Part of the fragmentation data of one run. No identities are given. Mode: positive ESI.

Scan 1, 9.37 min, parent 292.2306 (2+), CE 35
MZ | Relative
114.092 | 1000
453.343 | 224
292.230 | 200
218.319 | 101
209.165 | 86
218.307 | 76
322.249 | 62
96.081 | 53
115.095 | 50
271.767 | 44
227.175 | 40
340.260 | 40
379.571 | 39
129.439 | 36
228.160 | 35
329.944 | 35
435.334 | 33
71.446 | 33
317.632 | 32
69.673 | 32
518.350 | 31
173.611 | 31

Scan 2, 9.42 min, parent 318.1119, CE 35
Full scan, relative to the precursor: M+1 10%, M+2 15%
MZ | Relative
313.107 | 1000
295.096 | 792
290.091 | 783
248.044 | 469
318.112 | 241
270.064 | 222
254.033 | 205
272.080 | 203
288.075 | 196
294.862 | 136
272.043 | 133
230.033 | 127
268.048 | 109
219.017 | 90
286.060 | 47
312.874 | 43
92.987 | 34
67.025 | 34
113.042 | 32
129.154 | 31
75.972 | 27

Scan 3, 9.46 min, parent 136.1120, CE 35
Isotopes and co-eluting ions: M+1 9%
MZ | Relative
136.112 | 1000
121.089 | 21

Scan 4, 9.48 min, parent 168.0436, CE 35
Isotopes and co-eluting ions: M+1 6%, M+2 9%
MZ | Relative
145.028 | 1000
102.022 | 859
120.033 | 646
122.012 | 400
163.038 | 332
140.022 | 168
145.010 | 161
163.020 | 159
168.044 | 145
143.048 | 100
140.004 | 91
125.038 | 86
84.012 | 55
121.994 | 51
123.011 | 47
104.001 | 46
95.061 | 41
126.078 | 39
140.071 | 34
165.825 | 34
100.025 | 32
144.969 | 32

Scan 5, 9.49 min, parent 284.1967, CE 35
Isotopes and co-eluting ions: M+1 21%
MZ | Relative
152.057 | 1000
239.139 | 96
237.941 | 80
214.925 | 77
154.123 | 54
219.930 | 44
114.092 | 40
238.017 | 30
276.736 | 30
171.150 | 29
80.974 | 29
193.817 | 25
167.200 | 24

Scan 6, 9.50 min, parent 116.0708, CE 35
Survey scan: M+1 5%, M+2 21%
MZ | Relative
70.066 | 1000
116.071 | 326

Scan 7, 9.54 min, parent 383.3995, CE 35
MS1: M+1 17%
MZ | Relative
193.134 | 1000
101.132 | 334
110.954 | 310
290.179 | 293
80.948 | 289
353.674 | 286
245.274 | 270
144.178 | 268
144.158 | 261

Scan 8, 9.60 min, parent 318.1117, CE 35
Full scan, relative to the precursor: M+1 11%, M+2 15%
MZ | Relative
313.106 | 1000
290.091 | 782
295.096 | 712
248.044 | 441
288.075 | 205
254.033 | 197
270.065 | 175
318.112 | 147
272.080 | 145
272.044 | 145
230.033 | 121
268.048 | 105
219.017 | 57
286.059 | 44
277.086 | 38
253.076 | 37
204.086 | 34
59.061 | 32
157.912 | 31
82.999 | 30

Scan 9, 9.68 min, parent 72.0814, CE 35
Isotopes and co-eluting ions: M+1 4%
MZ | Relative
72.081 | 1000
55.055 | 157
57.058 | 50
56.050 | 7

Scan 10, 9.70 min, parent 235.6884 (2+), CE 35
MZ | Relative
114.092 | 1000
340.260 | 166
96.081 | 120
209.164 | 111
227.175 | 103
322.248 | 103
113.108 | 42
235.689 | 34
148.538 | 32
109.006 | 28
204.243 | 26
192.590 | 25
52.685 | 25
72.564 | 23
65.306 | 23
162.296 | 23
82.260 | 22
182.711 | 22
68.361 | 22
53.242 | 21
224.286 | 21
170.081 | 20

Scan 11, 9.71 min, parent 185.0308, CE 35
MZ | Relative
138.999 | 1000
179.950 | 988
120.988 | 543
137.998 | 511
161.940 | 305
119.988 | 300
162.015 | 266
102.903 | 248
161.014 | 146
61.952 | 142
157.005 | 131
144.005 | 99
108.037 | 88
146.108 | 81
159.953 | 70
158.894 | 66
158.037 | 66
144.070 | 64

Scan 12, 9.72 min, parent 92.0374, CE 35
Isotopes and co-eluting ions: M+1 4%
MZ | Relative
52.019 | 1000
65.027 | 234
92.037 | 172
57.951 | 69
67.031 | 69
63.961 | 68

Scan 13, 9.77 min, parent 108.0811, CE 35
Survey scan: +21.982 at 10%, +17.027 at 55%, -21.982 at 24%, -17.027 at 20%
MZ | Relative
108.081 | 1000
75.905 | 18
56.964 | 15

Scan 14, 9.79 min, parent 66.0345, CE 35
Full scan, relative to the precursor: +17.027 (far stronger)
MZ | Relative
66.035 | 1000
59.312 | 33
64.342 | 31
62.213 | 30
61.741 | 25

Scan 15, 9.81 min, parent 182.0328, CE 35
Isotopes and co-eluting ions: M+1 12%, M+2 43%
MZ | Relative
136.001 | 1000
117.991 | 619
159.017 | 207
141.006 | 118
136.076 | 86
168.078 | 71
58.954 | 71
99.980 | 68
165.054 | 50
154.010 | 38
123.044 | 31
99.971 | 25
119.049 | 23

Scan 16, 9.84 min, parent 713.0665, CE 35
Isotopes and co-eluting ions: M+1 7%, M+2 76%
MZ | Relative
179.041 | 1000
285.047 | 983
338.050 | 936
177.044 | 841
340.047 | 693
287.044 | 606
88.064 | 440
283.050 | 391
336.053 | 278
71.038 | 234
181.038 | 194
342.044 | 143
90.061 | 136
289.040 | 55
230.046 | 54
69.965 | 48
226.889 | 48
566.699 | 47
166.032 | 47
442.208 | 46
405.282 | 46
97.925 | 46

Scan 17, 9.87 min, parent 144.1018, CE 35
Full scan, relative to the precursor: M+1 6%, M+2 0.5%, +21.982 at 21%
MZ | Relative
144.102 | 1000
58.066 | 15

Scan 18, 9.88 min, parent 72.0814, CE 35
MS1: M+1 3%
MZ | Relative
72.081 | 1000
55.055 | 141
57.058 | 48

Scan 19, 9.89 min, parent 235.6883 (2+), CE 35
MZ | Relative
114.092 | 1000
340.259 | 201
96.081 | 127
209.165 | 123
322.248 | 122
227.176 | 108
113.108 | 43
69.071 | 28
220.199 | 28
115.095 | 20

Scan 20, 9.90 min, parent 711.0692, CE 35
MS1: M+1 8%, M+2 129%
MZ | Relative
177.043 | 1000
338.050 | 923
285.047 | 865
179.041 | 659
283.050 | 607
88.064 | 504
336.053 | 411
340.047 | 297
287.044 | 231
71.038 | 228
218.955 | 130
90.061 | 91
230.047 | 89
181.038 | 76
232.044 | 55
73.035 | 47
391.052 | 43
105.091 | 43
549.752 | 33
421.117 | 30
301.976 | 30
72.915 | 30

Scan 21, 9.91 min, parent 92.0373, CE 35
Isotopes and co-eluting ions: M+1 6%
MZ | Relative
52.019 | 1000
65.027 | 230
92.037 | 166
66.022 | 110
72.884 | 69

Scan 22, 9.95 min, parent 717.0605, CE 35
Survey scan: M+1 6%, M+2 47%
MZ | Relative
179.040 | 1000
287.044 | 768
340.047 | 691
181.038 | 622
342.044 | 595
285.047 | 556
88.064 | 453
177.044 | 422
338.050 | 391
289.041 | 362
90.061 | 340
344.041 | 210
71.038 | 136
73.035 | 119
183.035 | 94
283.050 | 90
105.091 | 59
232.044 | 55
306.808 | 52
234.041 | 49
336.054 | 48
226.899 | 46

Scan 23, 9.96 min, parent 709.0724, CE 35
MZ | Relative
177.043 | 1000
336.053 | 762
283.050 | 733
338.050 | 560
88.064 | 437
285.047 | 397
179.041 | 295
71.038 | 196
230.047 | 67
105.090 | 61
567.063 | 33
232.044 | 31
706.926 | 29
278.273 | 28
388.237 | 26
384.406 | 26
52.940 | 25
64.981 | 25

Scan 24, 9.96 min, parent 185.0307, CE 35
MZ | Relative
139.996 | 1000
121.985 | 438
163.012 | 244
145.001 | 133
116.107 | 79
71.086 | 61
138.999 | 57
130.070 | 54
168.006 | 51
119.030 | 50
148.876 | 41
158.807 | 40
154.035 | 39
107.964 | 38

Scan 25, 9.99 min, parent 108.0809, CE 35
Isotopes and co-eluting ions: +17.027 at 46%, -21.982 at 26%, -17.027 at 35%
MZ | Relative
108.081 | 1000
66.757 | 17
69.574 | 14
66.762 | 14
95.401 | 13
97.153 | 13
72.617 | 13
76.256 | 12
56.821 | 12
52.753 | 12
54.616 | 12
59.296 | 11

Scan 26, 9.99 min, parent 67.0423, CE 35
MZ | Relative
61.846 | 1000
52.409 | 985
61.197 | 962
64.776 | 846

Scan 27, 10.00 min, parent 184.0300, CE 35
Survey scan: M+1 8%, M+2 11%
MZ | Relative
137.998 | 1000
119.988 | 529
161.014 | 259
143.004 | 139
60.951 | 60
184.030 | 45
101.978 | 39

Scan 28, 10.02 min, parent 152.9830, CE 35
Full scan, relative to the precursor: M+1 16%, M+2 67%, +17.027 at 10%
MZ | Relative
107.086 | 1000
130.017 | 870
125.071 | 780
60.077 | 750
135.081 | 616

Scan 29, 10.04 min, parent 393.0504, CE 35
MZ | Relative
314.273 | 1000
59.929 | 936
146.088 | 888
62.065 | 886
126.032 | 880
126.956 | 840
62.017 | 827
66.991 | 797
79.020 | 787

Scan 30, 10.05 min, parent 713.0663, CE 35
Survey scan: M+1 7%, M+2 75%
MZ | Relative
179.040 | 1000
177.043 | 899
338.050 | 884
285.047 | 857
340.047 | 632
287.044 | 479
88.064 | 446
283.050 | 337
336.053 | 237
181.038 | 216
90.061 | 175
71.038 | 150
393.050 | 80
342.044 | 78
289.041 | 77
391.053 | 72
232.044 | 70
73.035 | 66
220.872 | 47
220.882 | 44
234.041 | 39
230.047 | 38

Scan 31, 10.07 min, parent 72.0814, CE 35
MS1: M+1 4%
MZ | Relative
72.081 | 1000
55.055 | 130
57.058 | 49
53.039 | 6

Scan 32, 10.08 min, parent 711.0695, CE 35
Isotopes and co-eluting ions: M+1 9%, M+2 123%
MZ | Relative
177.043 | 1000
338.050 | 909
285.047 | 711
179.040 | 619
283.050 | 530
88.064 | 373
336.053 | 368
340.047 | 348
287.044 | 180
71.038 | 154
181.038 | 93
90.061 | 87
232.043 | 63
391.053 | 60
230.047 | 49
220.190 | 45
220.203 | 39
105.091 | 34
444.057 | 33
194.070 | 29
124.041 | 28
393.050 | 28

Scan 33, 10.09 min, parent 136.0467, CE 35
MZ | Relative
73.029 | 1000
74.032 | 999
63.027 | 822
64.030 | 517
64.026 | 206
56.022 | 29
92.043 | 28
91.040 | 24

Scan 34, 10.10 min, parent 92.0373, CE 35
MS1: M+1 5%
MZ | Relative
52.019 | 1000
65.027 | 220
69.917 | 82
64.506 | 80
67.876 | 73

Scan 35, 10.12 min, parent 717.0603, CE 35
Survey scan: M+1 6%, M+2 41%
MZ | Relative
179.040 | 1000
287.044 | 900
340.047 | 893
342.044 | 747
181.038 | 620
285.047 | 585
177.044 | 448
88.064 | 416
289.041 | 331
338.050 | 316
90.061 | 243
344.042 | 160
71.038 | 121
73.035 | 108
234.041 | 75
183.035 | 73
283.049 | 55
395.047 | 51
105.090 | 50
291.037 | 44
107.088 | 41
196.067 | 33

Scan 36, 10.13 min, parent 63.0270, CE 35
MZ | Relative
63.027 | 1000
61.011 | 289
59.967 | 15

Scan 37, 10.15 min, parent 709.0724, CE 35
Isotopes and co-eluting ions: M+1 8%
MZ | Relative
177.043 | 1000
283.050 | 693
336.053 | 666
338.050 | 570
285.047 | 413
88.064 | 381
179.040 | 290
71.038 | 157
230.047 | 66
90.061 | 37
105.091 | 32
232.043 | 30
391.051 | 28
70.102 | 23
624.751 | 21
389.056 | 21
455.955 | 20

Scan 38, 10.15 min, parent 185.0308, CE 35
MZ | Relative
138.999 | 1000
137.998 | 666
120.988 | 517
119.988 | 264
162.015 | 259
161.014 | 90
106.014 | 73
55.055 | 72
67.039 | 69
102.978 | 67
86.911 | 64
144.005 | 62
60.952 | 53

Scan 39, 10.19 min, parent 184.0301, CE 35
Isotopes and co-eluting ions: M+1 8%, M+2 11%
MZ | Relative
137.998 | 1000
119.988 | 534
161.014 | 232
143.004 | 124
60.951 | 52
184.030 | 47
101.977 | 28

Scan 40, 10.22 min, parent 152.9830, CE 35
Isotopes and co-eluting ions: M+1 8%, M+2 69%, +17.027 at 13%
MZ | Relative
136.000 | 1000
113.063 | 929
135.922 | 874
72.887 | 863

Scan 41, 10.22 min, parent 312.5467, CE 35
MZ | Relative
91.055 | 1000
158.853 | 580
179.030 | 580
159.142 | 561
273.178 | 513
233.133 | 499
241.281 | 491

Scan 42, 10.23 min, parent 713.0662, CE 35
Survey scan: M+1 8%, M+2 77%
MZ | Relative
179.041 | 1000
177.043 | 991
285.047 | 919
338.050 | 867
340.047 | 744
287.044 | 507
88.064 | 472
283.050 | 381
336.053 | 254
181.037 | 249
90.061 | 186
71.038 | 137
342.045 | 105
230.046 | 83
232.044 | 69
391.055 | 63
289.041 | 57
105.091 | 57
73.035 | 54
393.050 | 50
338.073 | 44
339.050 | 40

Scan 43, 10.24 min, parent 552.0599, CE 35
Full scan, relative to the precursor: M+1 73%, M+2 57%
MZ | Relative
179.041 | 1000
177.044 | 981
88.064 | 699
338.050 | 630
285.047 | 604
340.047 | 343
287.044 | 265
226.917 | 228
71.038 | 221
391.053 | 194
85.956 | 192
203.954 | 188
134.993 | 188
328.865 | 185
358.711 | 182
145.044 | 178
412.710 | 177
378.400 | 174
58.033 | 173
314.799 | 167
213.055 | 156
91.949 | 153

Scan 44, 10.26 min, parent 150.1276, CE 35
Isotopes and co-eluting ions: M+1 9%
MZ | Relative
150.128 | 1000
135.104 | 23

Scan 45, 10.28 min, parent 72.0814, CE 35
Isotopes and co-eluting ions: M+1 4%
MZ | Relative
72.081 | 1000
55.055 | 148
57.058 | 41

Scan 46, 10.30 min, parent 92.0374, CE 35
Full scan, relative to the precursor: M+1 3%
MZ | Relative
52.019 | 1000
65.027 | 217
63.986 | 72
76.031 | 67

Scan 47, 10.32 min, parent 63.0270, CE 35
MZ | Relative
63.027 | 1000
61.011 | 263
59.967 | 15

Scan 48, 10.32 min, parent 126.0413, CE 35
MZ | Relative
101.025 | 1000
102.022 | 871
121.015 | 812
121.036 | 680
85.051 | 621
119.036 | 504
66.930 | 504
58.921 | 418

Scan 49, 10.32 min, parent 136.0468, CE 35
MZ | Relative
74.032 | 1000
73.029 | 967
63.027 | 823
64.030 | 549
64.026 | 202
92.043 | 35
91.039 | 30
56.022 | 28
55.019 | 23

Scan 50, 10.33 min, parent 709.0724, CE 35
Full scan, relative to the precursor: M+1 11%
MZ | Relative
177.043 | 1000
283.050 | 679
336.053 | 672
338.050 | 491
285.047 | 415
88.064 | 395
179.040 | 354
71.038 | 132
230.047 | 80
391.054 | 47
194.071 | 33
90.061 | 31
105.090 | 30
73.035 | 26
264.030 | 26
444.060 | 23
379.212 | 22
511.302 | 21
405.378 | 20
561.204 | 20
566.473 | 20

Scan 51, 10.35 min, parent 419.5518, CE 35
MZ | Relative
179.040 | 1000
69.936 | 795
171.137 | 762
251.047 | 761
69.026 | 679
261.799 | 676
72.906 | 659
129.084 | 576
61.926 | 553

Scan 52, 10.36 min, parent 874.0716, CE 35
MZ | Relative
340.047 | 1000
338.051 | 891
285.046 | 780
179.040 | 688
177.044 | 617
287.044 | 424
283.050 | 357
336.053 | 339
446.054 | 319
342.044 | 303
391.054 | 253
88.064 | 252
181.038 | 210
393.051 | 185
289.041 | 160
204.057 | 151
361.741 | 135
75.912 | 132
479.861 | 130
392.052 | 127
184.080 | 120
75.889 | 116

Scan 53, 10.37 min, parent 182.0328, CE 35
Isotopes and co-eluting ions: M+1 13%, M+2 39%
MZ | Relative
136.001 | 1000
117.991 | 622
159.017 | 206
141.006 | 120
99.980 | 68
58.954 | 67
122.060 | 30

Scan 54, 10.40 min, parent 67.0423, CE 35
MZ | Relative
64.504 | 1000
62.124 | 930
60.083 | 892
53.581 | 851
52.352 | 837
54.537 | 808
67.042 | 802
54.676 | 794
54.811 | 765

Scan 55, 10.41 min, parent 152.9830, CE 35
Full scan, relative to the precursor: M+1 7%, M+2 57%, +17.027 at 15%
MZ | Relative
93.071 | 1000
130.017 | 929
62.055 | 762
62.032 | 713
136.001 | 648
135.081 | 613
107.086 | 606
83.877 | 527

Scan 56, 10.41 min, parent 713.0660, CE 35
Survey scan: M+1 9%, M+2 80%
MZ | Relative
179.040 | 1000
177.043 | 921
338.050 | 769
285.047 | 712
340.047 | 657
88.064 | 429
287.044 | 390
283.049 | 264
336.053 | 205
181.038 | 198
71.038 | 189
90.061 | 128
342.044 | 111
393.050 | 89
289.041 | 67
232.045 | 65
230.047 | 61
446.055 | 56
73.035 | 51
340.068 | 48
391.052 | 47
271.803 | 41

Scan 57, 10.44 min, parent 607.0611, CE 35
MZ | Relative
179.040 | 1000
177.043 | 739
214.819 | 737
340.047 | 708
285.047 | 592
338.050 | 525
88.064 | 524
287.044 | 486
181.038 | 271
342.044 | 222
90.061 | 211
71.038 | 184
283.050 | 114
336.054 | 88
127.014 | 83
69.950 | 78
442.689 | 75
72.880 | 75
72.937 | 75
303.048 | 72
170.209 | 72
490.279 | 71

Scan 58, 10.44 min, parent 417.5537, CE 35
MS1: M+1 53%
MZ | Relative
220.789 | 1000
220.802 | 937
75.988 | 498
177.063 | 487
137.172 | 473
269.229 | 467
402.147 | 461
265.194 | 457
349.201 | 430
177.044 | 412
58.932 | 385

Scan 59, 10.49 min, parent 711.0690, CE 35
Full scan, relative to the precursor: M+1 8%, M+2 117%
MZ | Relative
177.044 | 1000
338.050 | 698
285.047 | 664
179.041 | 623
283.050 | 460
336.053 | 445
88.064 | 399
340.048 | 281
71.038 | 168
287.044 | 148
90.061 | 91
391.054 | 52
181.038 | 51
230.047 | 45
393.050 | 36
389.056 | 34
105.090 | 34
444.058 | 33
194.071 | 32
124.041 | 30
226.887 | 29
365.383 | 27

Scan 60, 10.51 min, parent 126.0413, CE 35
MZ | Relative
102.022 | 1000
120.033 | 587
85.051 | 575
121.015 | 571
119.036 | 481
66.898 | 479
103.026 | 403
101.025 | 396
93.086 | 325
92.098 | 311
100.043 | 306
75.909 | 295
101.942 | 290

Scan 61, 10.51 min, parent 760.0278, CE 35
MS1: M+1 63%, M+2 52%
MZ | Relative
236.987 | 1000
646.465 | 637
219.960 | 551
392.886 | 534
59.947 | 522
355.433 | 504

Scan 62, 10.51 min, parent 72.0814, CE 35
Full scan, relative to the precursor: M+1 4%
MZ | Relative
72.081 | 1000
55.055 | 140
57.058 | 46

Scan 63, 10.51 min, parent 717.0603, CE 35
MZ | Relative
179.040 | 1000
287.044 | 694
340.047 | 692
342.044 | 570
181.038 | 499
88.064 | 398
285.047 | 382
289.040 | 365
177.044 | 353
338.050 | 322
90.061 | 252
344.041 | 153
71.038 | 143
73.035 | 91
283.050 | 60
291.039 | 59
183.035 | 49
105.091 | 42
234.042 | 42
456.148 | 34
57.947 | 31
107.087 | 31

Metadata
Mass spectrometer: Q Exactive
Study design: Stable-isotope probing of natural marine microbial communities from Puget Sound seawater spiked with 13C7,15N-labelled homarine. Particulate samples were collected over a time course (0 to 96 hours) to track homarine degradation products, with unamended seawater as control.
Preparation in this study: Particulate cells on PVDF filters extracted by mechanical and chemical disruption; ZIC-pHILIC column, polarity switching, Q Exactive HF-X Orbitrap, DDA, 60,000 resolution, m/z 60-900.
Sample: material: marine particulate matter on filter; setting: Puget Sound seawater, 8 m depth, summer; time: 0 hours; latitude and longitude as deposited: 48.15 N, 123.01 W; treatment: unamended control (no labelled homarine); method: HILIC positive mode DDA
Study: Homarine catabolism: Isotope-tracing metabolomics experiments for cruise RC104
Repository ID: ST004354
